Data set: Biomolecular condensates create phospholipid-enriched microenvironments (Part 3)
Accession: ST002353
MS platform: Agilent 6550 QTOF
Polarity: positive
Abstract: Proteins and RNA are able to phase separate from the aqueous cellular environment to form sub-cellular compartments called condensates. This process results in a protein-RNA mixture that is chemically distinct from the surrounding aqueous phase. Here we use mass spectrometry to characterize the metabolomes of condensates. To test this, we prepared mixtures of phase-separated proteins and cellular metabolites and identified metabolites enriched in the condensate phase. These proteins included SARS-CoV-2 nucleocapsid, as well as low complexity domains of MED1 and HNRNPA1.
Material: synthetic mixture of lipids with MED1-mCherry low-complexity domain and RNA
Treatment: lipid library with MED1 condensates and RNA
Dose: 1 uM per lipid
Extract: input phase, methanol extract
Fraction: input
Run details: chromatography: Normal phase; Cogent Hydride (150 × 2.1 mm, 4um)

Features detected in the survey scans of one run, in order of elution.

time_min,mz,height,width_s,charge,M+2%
1.60,237.220,2.1e4,11,-,-
1.60,239.162,1.9e4,7,-,-
1.60,213.184,1.8e4,9,-,-
1.60,211.133,1.5e4,8,-,-
1.60,332.029,1.3e4,4,-,-
1.60,121.051,1.3e4,7,-,-
1.60,930.192,1.3e4,5,-,-
1.60,243.159,1.2e4,6,-,-
1.60,342.301,1.2e4,7,-,-
1.60,290.161,1.2e4,6,-,-
1.60,111.043,1.1e4,6,-,-
1.60,221.187,9.1e3,4,-,-
1.61,242.211,4.0e4,15,-,-
1.61,175.147,3.6e4,7,-,-
1.61,250.179,2.9e4,6,-,-
1.61,109.100,2.3e4,9,-,-
1.61,444.335,2.1e4,4,-,-
1.61,283.225,1.7e4,8,-,-
1.61,382.295,1.7e4,5,-,-
1.61,97.064,1.7e4,8,-,-
1.61,212.169,1.6e4,7,-,-
1.61,391.283,1.5e4,8,-,-
1.61,307.299,1.4e4,7,-,-
1.61,323.185,1.3e4,7,-,-
1.61,325.273,1.3e4,5,-,-
1.61,341.269,1.2e4,7,-,-
1.61,229.146,1.2e4,6,-,-
1.61,168.102,1.2e4,7,-,-
1.61,342.226,1.1e4,6,-,-
1.61,123.116,1.1e4,6,-,-
1.61,197.117,1.0e4,5,-,-
1.61,185.153,1.0e4,6,-,-
1.61,149.095,9.9e3,4,-,-
1.61,119.084,9.4e3,5,-,-
1.61,336.206,9.4e3,5,-,-
1.61,341.303,9.2e3,5,-,-
1.61,284.223,8.0e3,4,-,-
1.63,386.326,3.9e4,10,-,-
1.63,272.221,3.0e4,10,-,-
1.63,123.079,3.0e4,11,-,-
1.63,95.085,2.9e4,13,-,-
1.63,366.300,2.4e4,11,-,-
1.63,244.225,2.4e4,5,-,-
1.63,254.174,2.2e4,8,-,-
1.63,773.588,2.0e4,7,1,-
1.63,335.318,1.8e4,11,-,-
1.63,355.331,1.8e4,4,-,-
1.63,285.207,1.7e4,6,-,-
1.63,237.183,1.7e4,8,-,-
1.63,213.148,1.6e4,8,-,-
1.63,301.213,1.6e4,51,-,-
1.63,169.085,1.6e4,8,-,-
1.63,271.192,1.6e4,8,-,-
1.63,223.168,1.5e4,7,-,-
1.63,167.106,1.5e4,8,-,-
1.63,199.169,1.5e4,8,-,-
1.63,311.256,1.5e4,7,-,-
1.63,388.340,1.5e4,6,-,-
1.63,171.137,1.4e4,7,-,-
1.63,370.258,1.4e4,6,-,-
1.63,276.160,1.4e4,4,-,-
1.63,137.095,1.4e4,8,-,-
1.63,354.285,1.4e4,7,-,-
1.63,236.164,1.4e4,8,-,-
1.63,149.059,1.4e4,6,-,-
1.63,197.153,1.3e4,7,-,-
1.63,269.138,1.3e4,5,-,-
1.63,196.169,1.3e4,7,-,-
1.63,327.253,1.3e4,6,-,-
1.63,272.188,1.2e4,8,-,-
1.63,313.165,1.2e4,4,-,-
1.63,333.205,1.2e4,6,-,-
1.63,257.176,1.2e4,7,-,-
1.63,285.240,1.2e4,5,-,-
1.63,280.189,1.2e4,7,-,-
1.63,199.133,1.2e4,6,-,-
1.63,246.171,1.1e4,6,-,-
1.63,314.270,1.1e4,6,-,-
1.63,153.090,1.1e4,6,-,-
1.63,215.127,1.1e4,5,-,-
1.63,251.198,1.1e4,6,-,-
1.63,230.174,1.1e4,7,-,-
1.63,275.164,1.1e4,5,-,-
1.63,210.116,1.1e4,4,-,-
1.63,253.179,1.1e4,6,-,-
1.63,139.111,1.1e4,5,-,-
1.63,141.090,1.1e4,7,-,-
1.63,179.142,1.1e4,4,-,-
1.63,392.312,1.0e4,5,-,-
1.63,265.180,1.0e4,5,-,-
1.63,235.168,9.9e3,5,-,-
1.63,300.255,9.8e3,6,-,-
1.63,269.175,9.8e3,5,-,-
1.63,277.213,9.8e3,6,-,-
1.63,222.119,9.7e3,5,-,-
1.63,302.196,9.7e3,5,-,-
1.63,193.123,9.6e3,4,-,-
1.63,217.106,9.4e3,4,-,-
1.63,203.105,9.2e3,5,-,-
1.63,161.095,9.2e3,4,-,-
1.63,216.158,9.1e3,5,-,-
1.63,207.136,9.1e3,5,-,-
1.63,281.209,8.8e3,5,-,-
1.63,253.143,8.5e3,5,-,-
1.63,404.336,8.4e3,5,-,-
1.63,265.214,8.2e3,4,-,-
1.63,298.200,8.2e3,5,-,-
1.63,374.292,8.0e3,4,-,-
1.63,223.133,7.6e3,5,-,-
1.63,281.175,7.6e3,4,-,-
1.65,608.474,3.7e4,4,-,-
1.65,254.048,3.6e4,5,-,-
1.65,407.336,3.0e4,4,-,-
1.65,317.056,2.3e4,10,-,-
1.65,307.201,2.0e4,8,-,-
1.65,316.283,1.9e4,4,-,-
1.65,309.208,1.9e4,8,-,-
1.65,384.310,1.8e4,9,-,-
1.65,236.127,1.7e4,7,-,-
1.65,183.101,1.6e4,7,-,-
1.65,383.983,1.5e4,8,-,-
1.65,346.010,1.5e4,7,-,-
1.65,428.383,1.5e4,6,-,-
1.65,89.069,1.5e4,8,-,-
1.65,173.082,1.4e4,4,-,-
1.65,330.265,1.2e4,6,-,-
1.65,264.195,1.2e4,6,-,-
1.65,346.269,1.2e4,6,-,-
1.65,284.185,1.2e4,4,-,-
1.65,222.148,1.1e4,6,-,-
1.65,267.123,1.1e4,4,-,-
1.65,111.080,1.0e4,7,-,-
1.65,165.090,1.0e4,5,-,-
1.65,270.170,9.3e3,4,-,-
1.65,115.074,8.8e3,5,-,-
1.65,341.196,7.7e3,5,-,-
1.65,325.308,7.5e3,4,-,-
1.66,629.152,2.1e4,28,-,-
1.66,473.265,1.3e4,7,-,-
1.66,278.210,9.9e3,6,-,-
1.68,437.373,4.0e4,5,-,-
1.68,85.009,3.7e4,4,-,-
1.68,258.206,2.5e4,8,-,-
1.73,329.243,3.1e4,4,-,-
1.73,247.093,2.0e4,31,-,-
1.73,240.195,1.8e4,9,-,-
1.75,678.479,4.2e4,5,-,-
1.75,132.065,3.6e4,33,-,-
1.75,281.247,3.2e4,33,-,-
1.75,177.087,3.0e4,17,-,-
1.75,903.398,1.9e4,25,-,-
1.76,253.215,1.8e4,41,-,-
1.76,664.458,1.7e4,35,-,-
1.81,722.505,4.0e4,4,-,-
1.83,716.552,3.6e4,5,-,-
1.83,150.988,2.0e4,14,-,-
1.86,143.080,1.2e4,28,-,-
1.88,292.114,2.9e4,31,-,-
1.88,314.095,1.4e4,34,-,-
1.88,930.150,1.4e4,8,-,-
1.88,251.194,1.2e4,8,-,-
1.90,329.095,2.9e4,31,-,-
1.90,129.065,2.7e4,30,-,-
1.90,169.086,1.4e4,26,-,-
1.91,255.231,2.8e4,42,-,-
1.91,239.077,1.5e4,16,-,-
1.91,766.530,1.3e4,5,-,-
1.93,131.081,3.8e4,25,-,-
1.93,159.076,3.2e4,31,-,-
1.93,89.034,2.6e4,53,-,-
1.93,192.086,2.5e4,12,-,-
1.93,285.207,2.1e4,47,-,-
1.93,371.075,1.9e4,20,-,-
1.93,192.069,1.7e4,8,-,-
1.93,328.087,1.6e4,15,-,-
1.93,272.187,1.5e4,12,-,-
1.93,236.097,1.2e4,18,-,-
1.93,243.196,1.2e4,40,-,-
1.93,249.109,1.0e4,9,-,-
1.94,149.022,3.8e4,28,-,-
1.94,358.099,3.2e4,15,-,-
1.94,255.194,3.2e4,33,-,-
1.94,299.258,2.8e4,40,-,-
1.94,391.284,2.6e4,37,-,-
1.94,492.389,2.5e4,18,-,-
1.94,213.149,2.2e4,41,-,-
1.94,195.136,2.1e4,47,-,-
1.94,257.175,1.9e4,36,-,-
1.94,279.160,1.9e4,26,-,-
1.94,95.085,1.8e4,28,-,-
1.94,278.180,1.7e4,36,-,-
1.94,258.208,1.7e4,22,-,-
1.94,243.159,1.7e4,32,-,-
1.94,265.181,1.6e4,24,-,-
1.94,370.223,1.6e4,4,-,-
1.94,223.168,1.6e4,37,-,-
1.94,416.215,1.5e4,41,-,-
1.94,246.171,1.4e4,20,-,-
1.94,287.224,1.4e4,27,-,-
1.94,109.100,1.4e4,30,-,-
1.94,349.346,1.4e4,42,-,-
1.94,330.264,1.3e4,41,-,-
1.94,369.336,1.3e4,39,-,-
1.94,217.108,1.3e4,18,-,-
1.94,335.229,1.3e4,31,-,-
1.94,342.303,1.3e4,28,-,-
1.94,300.256,1.2e4,39,-,-
1.94,338.234,1.2e4,23,-,-
1.94,289.247,1.2e4,15,-,-
1.94,199.096,1.2e4,27,-,-
1.94,197.153,1.1e4,35,-,-
1.94,196.046,1.1e4,6,-,-
1.94,386.328,1.1e4,37,-,-
1.94,358.296,1.1e4,37,-,-
1.94,760.578,1.1e4,9,-,-
1.94,179.106,9.7e3,39,-,-
1.94,352.055,9.3e3,4,-,-
1.96,321.315,4.0e4,25,1,-
1.96,165.054,3.8e4,32,-,-
1.96,269.211,3.4e4,35,-,-
1.96,269.247,3.4e4,29,-,-
1.96,241.182,3.0e4,27,-,-
1.96,173.083,2.9e4,23,-,-
1.96,255.159,2.9e4,23,-,-
1.96,241.215,2.7e4,35,-,-
1.96,335.330,2.7e4,22,-,-
1.96,207.065,2.6e4,46,-,-
1.96,287.195,2.5e4,14,-,-
1.96,283.226,2.4e4,46,-,-
1.96,297.278,2.4e4,38,-,-
1.96,311.256,2.4e4,48,-,-
1.96,272.222,2.4e4,23,-,-
1.96,213.184,2.2e4,39,-,-
1.96,307.299,2.1e4,21,-,-
1.96,273.172,2.1e4,23,-,-
1.96,271.226,2.0e4,43,-,-
1.96,299.220,2.0e4,41,-,-
1.96,291.262,1.9e4,30,-,-
1.96,370.258,1.8e4,44,-,-
1.96,323.185,1.8e4,33,-,-
1.96,342.226,1.7e4,40,-,-
1.96,236.128,1.7e4,20,-,-
1.96,339.289,1.6e4,41,-,-
1.96,229.143,1.6e4,33,-,-
1.96,171.137,1.5e4,38,-,-
1.96,203.106,1.5e4,25,-,-
1.96,167.106,1.5e4,29,-,-
1.96,181.122,1.5e4,37,-,-
1.96,314.271,1.4e4,33,-,-
1.96,341.271,1.4e4,41,-,-
1.96,161.095,1.4e4,36,-,-
1.96,210.115,1.4e4,43,-,-
1.96,199.169,1.4e4,36,-,-
1.96,254.213,1.3e4,12,-,-
1.96,302.239,1.3e4,28,-,-
1.96,121.051,1.3e4,41,-,-
1.96,190.106,1.3e4,8,-,-
1.96,155.070,1.3e4,17,-,-
1.96,277.248,1.3e4,27,-,-
1.96,209.187,1.3e4,17,-,-
1.96,185.117,1.3e4,22,-,-
1.96,220.137,1.3e4,8,-,-
1.96,253.179,1.2e4,27,-,-
1.96,255.125,1.2e4,27,-,-
1.96,225.184,1.2e4,35,-,-
1.96,259.193,1.1e4,5,-,-
1.96,363.361,1.1e4,20,-,-
1.96,254.141,1.1e4,39,-,-
1.96,265.214,1.1e4,30,-,-
1.96,191.106,1.1e4,8,-,-
1.96,370.334,1.0e4,38,-,-
1.96,327.079,9.9e3,7,-,-
1.96,369.301,9.8e3,37,-,-
1.96,264.144,9.5e3,4,-,-
1.96,283.188,9.3e3,10,-,-
1.98,227.198,3.2e4,10,-,-
1.98,371.314,2.8e4,45,-,-
1.98,283.263,2.6e4,39,-,-
1.98,239.158,2.4e4,35,-,-
1.98,285.242,2.2e4,37,-,-
1.98,149.060,2.1e4,25,-,-
1.98,271.191,2.0e4,38,-,-
1.98,311.294,1.9e4,43,-,-
1.98,432.239,1.8e4,44,-,-
1.98,267.195,1.8e4,35,-,-
1.98,327.254,1.6e4,28,-,-
1.98,421.334,1.5e4,47,-,-
1.98,183.101,1.5e4,37,-,-
1.98,279.230,1.5e4,47,-,-
1.98,249.185,1.4e4,34,-,-
1.98,199.133,1.4e4,30,-,-
1.98,301.237,1.4e4,34,-,-
1.98,329.270,1.4e4,30,-,-
1.98,286.240,1.4e4,31,-,-
1.98,186.076,1.4e4,21,-,-
1.98,266.176,1.3e4,18,-,-
1.98,353.305,1.3e4,37,-,-
1.98,256.263,1.1e4,6,-,-
1.98,227.128,1.1e4,36,-,-
1.98,360.274,1.0e4,31,-,-
1.98,356.319,9.8e3,6,-,-
1.98,242.179,9.7e3,4,-,-
1.98,213.112,9.5e3,28,-,-
1.98,402.322,8.7e3,24,-,-
1.99,219.137,3.8e4,34,-,-
1.99,297.242,3.0e4,39,-,-
1.99,170.082,2.2e4,18,-,-
1.99,309.171,2.0e4,43,-,-
1.99,211.132,1.5e4,32,-,-
1.99,111.044,1.5e4,17,-,-
1.99,473.264,1.5e4,27,-,-
1.99,313.157,1.5e4,11,-,-
1.99,307.202,1.4e4,29,-,-
1.99,127.050,1.4e4,12,-,-
1.99,267.159,1.4e4,26,-,-
1.99,197.118,1.2e4,32,-,-
1.99,275.163,1.2e4,29,-,-
1.99,256.067,1.2e4,22,-,-
1.99,220.141,1.2e4,10,-,-
1.99,357.294,1.2e4,34,-,-
1.99,281.210,1.1e4,9,-,-
1.99,181.049,1.1e4,20,-,-
1.99,256.194,1.1e4,25,-,-
1.99,309.280,1.0e4,37,-,-
1.99,346.259,1.0e4,27,-,-
1.99,243.123,1.0e4,37,-,-
1.99,123.044,1.0e4,18,-,-
1.99,193.122,1.0e4,30,-,-
2.01,354.229,4.1e4,44,1,-
2.01,276.195,3.9e4,50,-,-
2.01,312.190,3.5e4,38,-,-
2.01,353.233,3.0e4,46,-,-
2.01,313.273,3.0e4,51,-,-
2.01,313.237,2.1e4,24,-,-
2.01,346.010,1.8e4,42,-,-
2.01,325.273,1.8e4,43,-,-
2.01,341.196,1.6e4,42,-,-
2.01,267.229,1.4e4,37,-,-
2.01,215.127,1.3e4,29,-,-
2.01,259.157,1.3e4,18,-,-
2.01,239.199,1.3e4,28,-,-
2.01,249.221,1.2e4,27,-,-
2.01,353.340,1.1e4,38,-,-
2.01,427.377,1.1e4,36,-,-
2.01,302.200,9.7e3,6,-,-
2.03,227.164,4.0e4,32,-,-
2.03,368.254,3.0e4,72,-,-
2.03,312.211,2.9e4,38,-,-
2.03,327.289,2.1e4,44,-,-
2.03,267.124,1.7e4,45,-,-
2.03,89.070,1.7e4,29,-,-
2.03,325.309,1.4e4,41,-,-
2.03,585.430,1.3e4,41,-,-
2.03,372.316,1.2e4,39,-,-
2.03,308.280,1.2e4,26,-,-
2.03,383.352,1.2e4,39,-,-
2.03,232.118,1.2e4,22,-,-
2.03,165.090,1.2e4,41,-,-
2.03,221.149,1.0e4,18,-,-
2.03,584.472,9.3e3,6,-,-
2.03,261.164,8.8e3,8,-,-
2.03,383.318,8.6e3,20,-,-
2.03,557.445,8.3e3,8,-,-
2.04,148.060,4.1e4,14,-,-
2.04,536.416,2.3e4,20,-,-
2.04,383.983,2.0e4,43,-,-
2.04,934.640,1.7e4,44,-,-
2.04,328.212,1.6e4,44,-,-
2.04,355.286,1.4e4,42,-,-
2.04,333.205,1.2e4,33,-,-
2.04,295.262,1.1e4,36,-,-
2.04,234.099,1.1e4,17,-,-
2.06,212.164,3.8e4,33,-,-
2.06,317.057,2.9e4,30,-,-
2.06,355.320,1.8e4,44,-,-
2.06,301.141,1.7e4,14,-,-
2.06,285.134,1.2e4,38,-,-
2.06,114.091,1.1e4,18,-,-
2.06,569.435,1.1e4,38,-,-
2.06,385.329,1.0e4,31,-,-
2.06,262.104,9.1e3,12,-,-
2.06,185.079,9.1e3,13,-,-
2.08,230.175,3.3e4,34,-,-
2.08,341.305,2.2e4,49,-,-
2.08,186.112,1.8e4,14,-,-
2.08,354.285,1.4e4,40,-,-
2.08,135.116,1.3e4,26,-,-
2.08,322.294,1.0e4,27,-,-
2.08,414.286,9.2e3,33,-,-
2.08,397.368,8.9e3,25,-,-
2.09,832.636,2.5e4,17,1,-
2.09,367.991,1.6e4,36,-,-
2.09,302.197,8.9e3,18,-,-
2.11,381.335,7.5e3,15,-,-
2.13,732.549,2.3e4,14,1,-
2.13,187.095,2.0e4,19,-,-
2.13,601.470,1.0e4,14,-,-
2.14,287.124,1.1e4,14,-,-
2.14,628.499,1.1e4,20,-,-
2.16,818.621,3.1e4,17,1,-
